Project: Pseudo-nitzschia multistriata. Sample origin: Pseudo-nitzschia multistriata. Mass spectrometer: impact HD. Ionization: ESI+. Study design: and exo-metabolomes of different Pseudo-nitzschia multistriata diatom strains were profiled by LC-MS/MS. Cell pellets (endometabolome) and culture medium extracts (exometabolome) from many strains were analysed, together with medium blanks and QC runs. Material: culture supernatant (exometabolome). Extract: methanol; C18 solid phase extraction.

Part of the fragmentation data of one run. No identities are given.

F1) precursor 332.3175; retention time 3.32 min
91.0106 91%;
92.0161 6%;
95.0431 5%;
105.0306 4%;
107.0447 4%;
109.0612 9%;
115.0153 11%;
119.0483 9%;
123.0419 5%;
123.0794 4%;
131.0496 4%;
133.0657 8%;
147.0833 5%;
193.0740 7%;
194.0783 10%;
240.2480 100%;
241.2503 16%;
332.3177 80%

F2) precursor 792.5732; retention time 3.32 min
86.9999 7%;
89.0160 44%;
131.0347 7%;
133.0504 100%;
134.0540 7%;
175.0675 6%;
177.0837 49%;
178.0883 6%;
221.1159 8%;
239.1268 11%;
283.1561 13%;
327.1871 12%;
371.2185 8%;
493.3700 4%;
792.5736 11%

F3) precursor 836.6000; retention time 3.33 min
86.9985 9%;
89.0155 58%;
131.0344 8%;
133.0508 100%;
134.0545 14%;
151.0787 7%;
155.0382 22%;
175.0673 15%;
177.0842 68%;
178.0874 11%;
219.0963 7%;
221.1175 11%;
239.1276 8%;
265.1463 9%;
283.1572 12%;
327.1884 14%;
371.2162 13%;
836.5940 15%

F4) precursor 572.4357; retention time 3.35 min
89.0163 59%;
107.0445 12%;
113.0202 14%;
123.0430 25%;
127.0388 11%;
133.0504 100%;
137.0607 11%;
145.0661 14%;
155.0395 18%;
157.0676 11%;
173.1021 12%;
177.0839 31%;
195.0965 34%;
207.1160 13%;
215.1044 34%;
283.2450 38%;
569.3049 13%;
569.3360 14%

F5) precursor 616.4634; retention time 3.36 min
89.0165 72%;
121.0641 68%;
133.0517 98%;
135.0809 49%;
147.0468 59%;
159.0868 42%;
173.1027 42%;
177.0845 64%;
207.1134 57%;
221.1292 45%;
315.1796 46%;
317.1982 48%;
322.1692 61%;
381.1271 60%;
415.2029 100%;
540.0017 56%;
613.3336 50%;
614.4066 43%

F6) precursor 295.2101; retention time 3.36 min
81.0250 16%;
91.0111 18%;
93.0263 16%;
95.0429 35%;
107.0457 47%;
109.0617 100%;
119.0479 27%;
121.0633 26%;
123.0426 24%;
123.0794 31%;
133.0647 24%;
135.0814 31%;
137.0610 44%;
143.0515 18%;
145.0679 20%;
149.1002 69%;
161.1012 22%;
252.1548 22%

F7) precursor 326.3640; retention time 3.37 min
109.0614 2%;
184.1779 2%;
186.1941 25%;
187.1980 3%;
326.3642 100%

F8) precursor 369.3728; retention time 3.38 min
109.0612 5%;
123.0427 4%;
324.3124 100%;
325.3161 22%;
369.3734 14%

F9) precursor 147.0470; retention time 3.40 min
76.9917 6%;
79.0084 15%;
91.0109 100%;
92.0135 7%;
95.0061 23%;
103.0138 49%;
104.0210 50%;
105.0042 31%;
113.9794 6%;
113.9941 11%;
114.9864 15%;
115.0142 16%;
116.0213 12%;
117.0315 44%;
119.0467 54%;
121.9287 6%;
127.9970 8%;
147.0454 6%

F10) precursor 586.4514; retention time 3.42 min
93.0277 6%;
107.0453 7%;
121.0284 6%;
123.0425 15%;
133.0502 13%;
144.0130 7%;
145.0886 17%;
149.0638 10%;
155.0385 14%;
159.0848 8%;
165.0613 7%;
233.1684 9%;
317.1954 9%;
319.2100 100%;
320.2149 14%;
324.1819 8%;
583.3235 9%;
584.3473 8%

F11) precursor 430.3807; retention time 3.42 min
95.0424 6%;
107.0449 6%;
109.0615 8%;
119.0470 5%;
121.0626 6%;
123.0434 8%;
123.0787 6%;
145.0656 4%;
149.0984 5%;
161.1021 5%;
311.2791 100%;
312.2838 20%;
373.2259 4%;
430.3794 5%

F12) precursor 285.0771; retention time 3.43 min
213.0124 6%;
228.0010 7%;
229.0089 37%;
230.0125 7%;
241.0099 30%;
241.0465 8%;
242.0162 10%;
255.0272 6%;
256.0353 24%;
257.0433 100%;
258.0461 17%;
259.0439 4%;
269.0457 5%;
285.0771 80%

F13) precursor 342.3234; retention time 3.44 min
76.0284 13%;
81.0237 7%;
83.0418 6%;
95.0427 17%;
107.0443 11%;
109.0613 23%;
119.0491 7%;
121.0634 21%;
123.0431 15%;
123.0785 13%;
133.0648 8%;
135.0818 17%;
137.0607 15%;
137.0984 7%;
149.0985 10%;
151.1160 8%;
311.2791 100%;
312.2842 22%

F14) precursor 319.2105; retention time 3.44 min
107.0457 14%;
109.0611 17%;
119.0477 16%;
121.0639 15%;
123.0795 15%;
131.0497 18%;
145.0674 15%;
147.0832 22%;
151.0792 19%;
159.0868 20%;
173.1033 14%;
199.1211 13%;
255.1906 28%;
272.1814 20%;
273.2025 23%;
300.1797 100%;
301.1847 25%;
319.2111 57%

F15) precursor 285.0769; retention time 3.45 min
109.0610 5%;
121.0641 4%;
213.0125 55%;
214.0165 8%;
226.0202 6%;
229.0093 11%;
241.0083 10%;
241.0477 100%;
242.0505 22%;
243.0434 8%;
256.0347 10%;
257.0429 36%;
258.0434 5%;
283.0621 22%;
285.0768 26%

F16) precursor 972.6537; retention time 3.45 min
87.0006 15%;
89.0165 36%;
121.0287 19%;
131.0344 13%;
133.0490 94%;
147.0481 21%;
155.0414 25%;
165.0620 18%;
177.0827 52%;
221.1121 16%;
233.1692 53%;
234.1694 14%;
277.1983 100%;
397.2416 14%;
955.6304 21%;
969.4346 14%;
970.4391 17%;
972.6581 76%

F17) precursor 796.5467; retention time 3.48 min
89.0159 9%;
121.0275 8%;
133.0508 37%;
147.0475 11%;
149.0628 8%;
165.0597 10%;
177.0849 18%;
233.1688 18%;
277.1993 31%;
285.0805 8%;
321.2276 8%;
375.2066 18%;
419.2285 20%;
793.3217 18%;
793.5349 100%;
794.5380 65%;
794.6558 23%;
796.5507 62%

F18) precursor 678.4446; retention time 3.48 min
87.0001 19%;
89.0157 13%;
102.9978 100%;
121.0273 18%;
131.0353 14%;
133.0500 22%;
135.0454 11%;
147.0342 20%;
165.0611 32%;
175.0670 15%;
191.0636 15%;
209.0907 11%;
233.1677 57%;
235.0978 10%;
259.1853 10%;
277.1986 92%;
278.2037 18%;
678.4479 27%

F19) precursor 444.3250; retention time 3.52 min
89.0157 32%;
93.0267 6%;
121.0272 100%;
122.0310 8%;
133.0505 41%;
147.0475 24%;
149.0632 8%;
165.0609 62%;
166.0628 7%;
177.0850 8%;
209.0935 21%;
233.1683 68%;
234.1711 13%;
271.1360 6%;
277.1984 34%;
278.2034 6%;
315.1658 48%;
316.1700 10%

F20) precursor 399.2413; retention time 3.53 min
83.0402 19%;
89.0160 10%;
95.0431 8%;
98.9419 78%;
101.0547 34%;
109.0615 14%;
121.0270 54%;
121.0633 9%;
123.0439 9%;
123.0799 10%;
124.9627 27%;
142.9766 58%;
147.0462 10%;
165.0606 27%;
199.0473 100%;
233.1683 15%;
271.1351 17%;
299.1464 15%

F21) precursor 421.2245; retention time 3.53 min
95.0441 6%;
109.0616 10%;
123.0432 9%;
123.0791 7%;
135.0811 6%;
146.9488 63%;
149.1005 6%;
161.1016 5%;
177.0977 5%;
187.0841 14%;
203.0194 13%;
221.0309 37%;
321.1295 87%;
322.1308 9%;
418.2925 6%;
419.2325 24%;
419.2997 8%;
421.2243 100%

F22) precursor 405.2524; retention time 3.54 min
95.0427 2%;
107.0464 3%;
109.0613 3%;
113.0208 5%;
119.0483 2%;
121.0630 4%;
123.0447 6%;
123.0789 5%;
141.0215 4%;
141.0558 4%;
142.0254 2%;
151.0795 2%;
159.0855 2%;
197.0478 3%;
201.0649 8%;
293.1167 3%;
403.2729 30%;
405.2533 100%

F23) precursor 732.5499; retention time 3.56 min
89.0159 46%;
131.0349 6%;
133.0505 100%;
134.0535 6%;
175.0679 5%;
177.0833 46%;
221.1143 11%;
265.1478 6%;
383.1953 5%;
547.3303 31%;
548.3355 10%;
729.4464 6%;
730.4146 4%;
730.4565 5%;
732.5500 21%

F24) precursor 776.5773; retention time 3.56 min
89.0158 44%;
101.0182 12%;
117.0524 5%;
131.0349 8%;
133.0502 100%;
134.0542 5%;
177.0836 50%;
184.0469 9%;
221.1165 8%;
383.1966 9%;
415.2459 5%;
417.2909 5%;
419.3049 6%;
591.3609 26%;
592.3574 8%;
773.4594 8%;
774.4513 7%;
776.5798 21%

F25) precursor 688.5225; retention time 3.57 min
89.0158 41%;
131.0344 6%;
133.0506 100%;
134.0545 5%;
177.0833 46%;
195.1118 5%;
221.1147 10%;
283.1585 5%;
369.1711 6%;
503.3022 35%;
504.3060 9%;
613.2314 4%;
631.2521 4%;
685.3982 7%;
685.4312 6%;
688.5234 15%

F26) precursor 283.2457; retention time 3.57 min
69.0208 45%;
79.0083 26%;
81.0238 69%;
83.0403 62%;
93.0271 83%;
95.0429 100%;
97.0229 49%;
97.0592 50%;
107.0462 82%;
109.0609 55%;
111.0417 44%;
121.0630 81%;
123.0799 29%;
125.0596 27%;
135.0821 88%;
139.0761 30%;
149.0997 65%;
163.1184 45%

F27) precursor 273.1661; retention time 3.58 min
157.0701 18%;
175.0824 6%;
185.0683 14%;
197.1056 9%;
198.1134 7%;
211.0867 6%;
212.1319 16%;
213.1358 4%;
225.1045 35%;
226.1113 14%;
227.1557 11%;
240.1292 40%;
241.1317 6%;
255.1544 100%;
256.1581 19%;
273.1665 15%

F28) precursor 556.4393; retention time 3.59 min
89.0159 52%;
133.0503 100%;
134.0542 7%;
177.0829 37%;
221.1156 5%;
283.1568 6%;
327.1871 5%;
371.2172 38%;
372.2207 8%

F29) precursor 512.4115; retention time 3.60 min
85.0555 4%;
89.0156 64%;
90.0188 6%;
109.0603 7%;
121.0636 5%;
123.0432 6%;
133.0503 100%;
134.0539 7%;
144.0140 7%;
177.0829 38%;
221.1142 4%;
239.1268 6%;
283.1578 10%;
327.1873 46%;
328.1911 8%;
457.2864 7%;
509.3298 4%

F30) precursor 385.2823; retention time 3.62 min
109.0617 2%;
123.0792 1%;
214.2291 6%;
215.2319 3%;
382.4302 27%;
383.4343 26%;
385.2823 100%

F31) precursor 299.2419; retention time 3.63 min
81.0244 42%;
83.0403 31%;
91.0106 20%;
93.0268 20%;
95.0434 100%;
97.0589 30%;
99.0402 18%;
107.0453 28%;
109.0613 60%;
113.0577 22%;
121.0639 22%;
123.0796 23%;
131.0483 21%;
133.0652 73%;
135.0827 28%;
147.0825 32%;
149.0999 20%;
161.1001 21%

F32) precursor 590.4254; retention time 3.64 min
115.0371 15%;
177.0974 5%;
515.3521 13%;
516.3555 5%;
587.3751 100%;
588.3799 51%

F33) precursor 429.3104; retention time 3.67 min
95.0428 3%;
107.0468 3%;
109.0616 4%;
117.0165 10%;
119.0465 2%;
121.0277 6%;
121.0635 2%;
123.0424 3%;
123.0792 4%;
133.0293 3%;
135.0444 3%;
149.0990 3%;
165.0615 4%;
177.0977 2%;
233.1682 3%;
277.1963 2%;
427.2897 3%;
429.3113 100%

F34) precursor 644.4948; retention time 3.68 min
85.0563 11%;
87.0000 5%;
89.0158 64%;
113.0939 6%;
117.0533 8%;
133.0505 100%;
134.0539 7%;
169.1647 16%;
177.0840 43%;
213.1969 10%;
221.1167 7%;
257.2278 12%;
301.2591 7%;
459.2748 6%;
627.4700 11%;
641.3899 11%;
642.3996 9%;
644.4929 13%

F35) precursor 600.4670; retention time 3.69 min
85.0563 8%;
87.0003 7%;
89.0158 70%;
99.0764 6%;
113.0933 6%;
117.0524 11%;
133.0502 100%;
134.0547 7%;
169.1648 12%;
177.0836 43%;
221.1150 10%;
257.2289 13%;
283.1573 5%;
301.2587 8%;
415.2460 7%;
583.4401 11%;
584.4448 5%;
600.4662 8%

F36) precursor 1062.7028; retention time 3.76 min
86.9998 28%;
89.0160 28%;
117.0531 12%;
131.0341 20%;
133.0503 75%;
171.1091 8%;
175.0666 21%;
177.0835 43%;
199.1411 10%;
211.0865 8%;
219.1517 17%;
233.1661 23%;
237.1074 28%;
255.1172 12%;
277.1981 26%;
323.2215 9%;
367.2517 37%;
1062.7040 100%

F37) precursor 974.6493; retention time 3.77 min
86.9996 15%;
89.0159 28%;
91.0109 11%;
105.0293 8%;
131.0344 10%;
133.0504 53%;
175.0678 12%;
177.0833 22%;
211.0872 8%;
219.1499 16%;
233.1675 14%;
237.1060 13%;
255.1178 10%;
277.1988 18%;
323.2241 9%;
367.2521 24%;
368.2552 6%;
974.6495 100%

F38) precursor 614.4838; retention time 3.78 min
89.0159 51%;
133.0505 100%;
134.0532 7%;
177.0837 41%;
201.0650 5%;
221.1191 9%;
371.2157 6%;
415.2460 36%;
416.2495 9%;
481.1985 4%;
611.3573 5%;
614.4836 5%

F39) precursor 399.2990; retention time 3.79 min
101.0187 1%;
109.0622 2%;
123.0792 1%;
135.0815 1%;
148.9903 15%;
149.9945 2%;
239.0730 1%;
240.0800 6%;
241.0840 2%;
250.0668 1%;
252.0450 1%;
266.0609 2%;
267.0680 2%;
268.0780 5%;
269.0804 1%;
296.1116 2%;
369.1798 2%;
399.2994 100%

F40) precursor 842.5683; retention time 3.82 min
86.9995 20%;
89.0162 34%;
91.0112 20%;
105.0296 11%;
131.0345 16%;
133.0504 75%;
175.0678 12%;
177.0831 35%;
211.0869 15%;
219.1508 29%;
233.1678 17%;
237.1064 20%;
255.1186 17%;
277.1974 17%;
299.1479 10%;
323.2227 13%;
367.2517 36%;
842.5670 100%

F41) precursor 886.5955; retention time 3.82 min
91.0116 14%;
113.0208 18%;
133.0501 44%;
165.0596 17%;
175.0677 13%;
219.1500 27%;
255.1173 23%;
367.2559 23%;
368.4124 16%;
399.2987 17%;
519.3310 14%;
541.3167 100%;
542.3184 27%;
543.3187 14%;
883.5107 25%;
883.5769 24%;
884.4999 15%;
886.5954 68%

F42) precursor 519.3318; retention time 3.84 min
121.0274 6%;
121.0634 41%;
122.0684 5%;
149.0634 100%;
150.0668 14%;
177.0614 54%;
178.0683 10%;
181.0943 21%;
209.0920 38%;
210.0959 6%;
227.1062 4%;
241.1223 7%;
367.2555 5%;
427.2805 5%;
459.3084 9%;
487.3034 13%;
488.3098 5%;
517.3668 8%

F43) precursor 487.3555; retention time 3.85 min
107.0441 3%;
109.0612 3%;
119.0460 6%;
121.0639 4%;
123.0418 3%;
123.0799 3%;
131.0495 3%;
133.0672 3%;
135.0822 3%;
144.0148 3%;
147.0838 3%;
161.0994 3%;
186.0848 3%;
209.1312 3%;
277.1970 3%;
485.2729 4%;
485.3413 40%;
487.3571 100%

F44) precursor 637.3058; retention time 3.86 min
147.0836 7%;
239.0246 5%;
337.0103 36%;
393.0764 42%;
394.0804 7%;
469.1116 9%;
525.1767 41%;
526.1800 10%;
581.2415 100%;
582.2444 33%;
583.2484 6%;
637.3058 25%

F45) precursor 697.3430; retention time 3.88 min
337.0104 8%;
393.0768 15%;
525.1777 21%;
526.1802 5%;
581.2416 83%;
582.2448 27%;
583.2471 4%;
637.3068 51%;
638.3101 16%;
639.3109 4%;
659.2885 100%;
660.2928 25%

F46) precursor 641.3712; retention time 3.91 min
113.0204 9%;
309.1140 10%;
323.1334 5%;
337.0094 7%;
365.1843 8%;
393.0746 5%;
394.0803 6%;
473.1776 22%;
497.3383 12%;
511.3226 8%;
526.1815 7%;
569.3654 100%;
570.3665 33%;
582.2457 16%;
583.2505 8%;
621.3134 18%;
622.3096 13%;
639.4245 14%

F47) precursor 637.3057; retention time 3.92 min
113.0207 100%;
114.0244 8%;
141.0572 15%;
337.0094 7%;
393.0752 11%;
497.3370 4%;
525.1767 9%;
569.3640 24%;
570.3661 5%;
581.2404 26%;
582.2450 8%;
633.4559 7%;
634.4593 62%;
635.4617 24%;
637.3055 6%

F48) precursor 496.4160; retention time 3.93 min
89.0154 73%;
107.0305 6%;
109.0612 8%;
123.0427 8%;
123.0800 8%;
133.0503 100%;
134.0530 8%;
173.0275 8%;
177.0838 36%;
188.0559 7%;
195.0983 11%;
232.0822 7%;
239.1273 12%;
283.1575 52%;
284.1630 7%;
383.1711 25%;
493.3094 8%;
494.5613 8%

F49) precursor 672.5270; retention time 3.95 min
123.0076 4%;
133.0496 6%;
141.0202 9%;
144.0156 5%;
180.9972 4%;
201.0653 100%;
202.0701 12%;
259.1137 7%;
369.1737 5%;
369.2877 5%;
377.2188 16%;
613.2741 5%;
669.3341 5%;
669.4333 8%;
670.4319 7%

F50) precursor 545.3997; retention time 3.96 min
95.0406 1%;
97.0216 2%;
101.0175 3%;
109.0599 1%;
115.0368 12%;
121.0618 1%;
123.0812 1%;
137.0585 1%;
142.0900 1%;
147.0834 1%;
183.1480 5%;
184.1504 1%;
213.0884 1%;
411.1875 1%;
542.3823 1%;
543.3826 4%;
545.3997 100%

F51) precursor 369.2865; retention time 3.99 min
91.0115 1%;
119.0479 2%;
123.0431 2%;
137.0592 2%;
147.0479 2%;
149.0973 1%;
159.0470 2%;
200.2122 5%;
214.1941 2%;
268.2476 1%;
284.9949 4%;
299.0465 2%;
303.0054 2%;
324.3112 6%;
352.3433 4%;
353.3586 1%;
367.2706 2%;
369.2860 100%

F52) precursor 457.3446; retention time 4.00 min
71.9964 5%;
109.0623 4%;
127.0753 3%;
142.0889 67%;
143.0915 6%;
147.0845 4%;
160.1013 40%;
161.1020 6%;
325.1540 4%;
454.2996 4%;
455.2741 3%;
455.3268 40%;
457.3434 100%

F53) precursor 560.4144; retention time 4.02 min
69.0210 4%;
97.0225 12%;
109.0611 5%;
115.0368 100%;
116.0402 8%;
183.1461 38%;
184.1484 4%;
229.1212 5%;
560.4212 12%

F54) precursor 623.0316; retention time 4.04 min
283.2444 6%;
289.9270 5%;
310.2982 5%;
331.9409 8%;
351.9478 6%;
393.9617 17%;
413.9684 12%;
415.9645 10%;
455.9793 15%;
457.9786 5%;
475.9866 21%;
477.9833 39%;
478.9861 7%;
540.0035 80%;
541.0068 11%;
558.0145 28%;
559.0193 6%;
623.0319 100%

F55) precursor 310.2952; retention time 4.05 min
228.2094 100%;
229.2126 13%;
310.2952 11%

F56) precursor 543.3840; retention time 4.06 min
95.0443 2%;
107.0452 3%;
109.0607 2%;
115.0366 2%;
123.0429 2%;
133.0504 2%;
135.0835 3%;
144.0163 4%;
149.0621 2%;
173.1037 3%;
179.0782 2%;
247.1102 2%;
257.1134 2%;
540.4070 2%;
540.5961 2%;
541.2953 4%;
541.3539 8%;
543.3843 100%

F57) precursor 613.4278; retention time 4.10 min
89.0154 3%;
109.0608 3%;
115.0482 5%;
123.0429 6%;
133.0513 6%;
158.0517 8%;
159.1054 3%;
203.1576 3%;
217.0777 3%;
274.1436 3%;
279.0393 6%;
313.1147 7%;
375.1991 3%;
610.3460 5%;
610.3947 3%;
611.3613 13%;
611.4133 15%;
613.4274 100%

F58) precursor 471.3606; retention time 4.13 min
95.0440 8%;
109.0606 10%;
119.0473 6%;
121.0619 9%;
133.0648 6%;
141.0927 4%;
144.0131 6%;
149.0641 6%;
151.1133 7%;
171.0725 5%;
191.0761 4%;
309.2632 37%;
361.1428 6%;
376.1964 7%;
417.2082 4%;
469.3445 82%;
469.4532 4%;
471.3585 100%

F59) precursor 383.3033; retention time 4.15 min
81.0239 3%;
95.0422 3%;
98.9420 3%;
109.0616 2%;
123.0797 5%;
137.0989 3%;
151.0791 8%;
228.2461 4%;
243.1511 3%;
257.1367 5%;
257.1713 2%;
271.1502 4%;
284.2775 24%;
285.2836 6%;
343.1217 4%;
366.3622 8%;
381.2862 9%;
383.3032 100%

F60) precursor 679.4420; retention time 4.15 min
97.0214 4%;
119.0469 3%;
144.0141 7%;
165.0609 4%;
165.1329 3%;
284.2797 15%;
285.2834 6%;
341.2169 3%;
377.2157 4%;
495.2631 5%;
551.3230 5%;
675.5143 3%;
676.3713 4%;
676.4515 10%;
676.5041 25%;
677.3638 10%;
677.4378 19%;
679.4409 100%

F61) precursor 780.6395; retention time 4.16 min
86.0527 1%;
104.0656 13%;
122.0616 1%;
132.0667 6%;
133.0507 1%;
133.0670 1%;
178.0781 2%;
184.0452 10%;
209.0915 1%;
284.2770 1%;
461.3184 2%;
498.3774 1%;
595.4598 1%;
777.4755 3%;
777.5204 2%;
778.5008 3%;
778.5469 3%;
780.6381 100%

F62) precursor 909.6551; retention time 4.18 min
907.6395 67%;
909.6533 100%

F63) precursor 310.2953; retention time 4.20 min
71.9965 60%;
97.0592 3%;
100.0340 6%;
111.0780 2%;
114.0523 21%;
116.0685 3%;
128.0706 21%;
142.0887 19%;
156.1073 14%;
170.1240 7%;
184.1415 5%;
198.1586 4%;
212.1771 4%;
240.2092 3%;
254.2257 3%;
268.2792 3%;
310.2957 100%

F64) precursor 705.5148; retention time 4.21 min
103.0346 1%;
109.0615 1%;
133.0509 1%;
149.0999 1%;
161.1027 1%;
165.0590 1%;
177.0801 1%;
181.0961 1%;
184.0451 1%;
310.2935 1%;
447.2869 1%;
691.4277 1%;
702.3976 1%;
702.4515 1%;
702.5045 1%;
703.3720 1%;
703.4882 4%;
705.5146 100%

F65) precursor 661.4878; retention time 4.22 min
97.0247 1%;
105.0284 1%;
115.0387 1%;
117.0524 2%;
144.0143 1%;
175.1055 1%;
215.0959 1%;
233.1537 1%;
251.1425 1%;
305.0441 1%;
310.2956 1%;
439.1971 1%;
495.2617 2%;
551.3234 1%;
658.4720 2%;
659.3820 2%;
659.4715 12%;
661.4886 100%

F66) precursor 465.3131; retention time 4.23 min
95.0433 8%;
109.0598 13%;
123.0449 13%;
133.0614 10%;
144.0149 9%;
171.1057 12%;
214.2302 13%;
235.1119 10%;
237.0898 9%;
253.0863 9%;
296.3200 10%;
322.1909 14%;
407.2019 8%;
462.3196 100%;
463.2547 20%;
463.3316 67%;
463.4028 9%;
465.3196 48%

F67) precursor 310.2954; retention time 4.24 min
71.9967 50%;
83.0400 2%;
97.0589 3%;
100.0343 8%;
114.0527 20%;
128.0707 14%;
142.0892 17%;
156.1060 9%;
170.1242 8%;
184.1423 4%;
198.1581 4%;
212.1754 3%;
226.1939 3%;
240.2112 3%;
254.2272 3%;
310.2953 100%

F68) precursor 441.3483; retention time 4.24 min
141.0929 2%;
214.2303 1%;
438.4960 22%;
439.3313 2%;
439.4996 13%;
441.3482 100%

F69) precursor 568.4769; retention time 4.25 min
119.0467 5%;
133.0528 8%;
161.1010 5%;
268.1549 9%;
565.3692 100%;
566.3720 68%

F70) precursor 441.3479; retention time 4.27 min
141.0927 2%;
242.2613 1%;
438.4965 29%;
439.3331 4%;
439.4990 15%;
441.3479 100%

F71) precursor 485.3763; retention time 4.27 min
123.0052 3%;
123.0432 4%;
147.0811 3%;
160.0442 4%;
188.0789 3%;
209.0531 4%;
464.1257 4%;
465.1302 2%;
483.2700 2%;
483.3101 3%;
483.3598 51%;
485.3757 100%

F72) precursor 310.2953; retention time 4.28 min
71.9963 13%;
95.0435 5%;
111.0427 4%;
114.0530 6%;
116.0694 9%;
119.0466 6%;
123.0413 11%;
130.0878 6%;
133.0641 11%;
135.0799 6%;
137.0619 4%;
159.0814 5%;
169.0159 4%;
179.0385 4%;
212.1713 6%;
251.1069 8%;
253.0797 4%;
310.2960 100%

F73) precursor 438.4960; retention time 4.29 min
95.0428 1%;
123.0053 1%;
141.0925 3%;
142.0976 1%;
151.0800 1%;
153.0207 1%;
179.0387 1%;
200.2121 1%;
214.2288 3%;
221.0970 1%;
235.0704 1%;
237.0863 1%;
242.2615 2%;
251.1059 1%;
270.2981 3%;
357.1322 1%;
436.2291 1%;
438.4963 100%

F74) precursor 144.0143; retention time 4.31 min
111.9821 46%;
112.9900 100%;
113.9892 7%;
114.9861 4%;
121.9291 11%;
123.9270 5%;
126.0002 27%;
127.9967 5%;
144.0143 33%
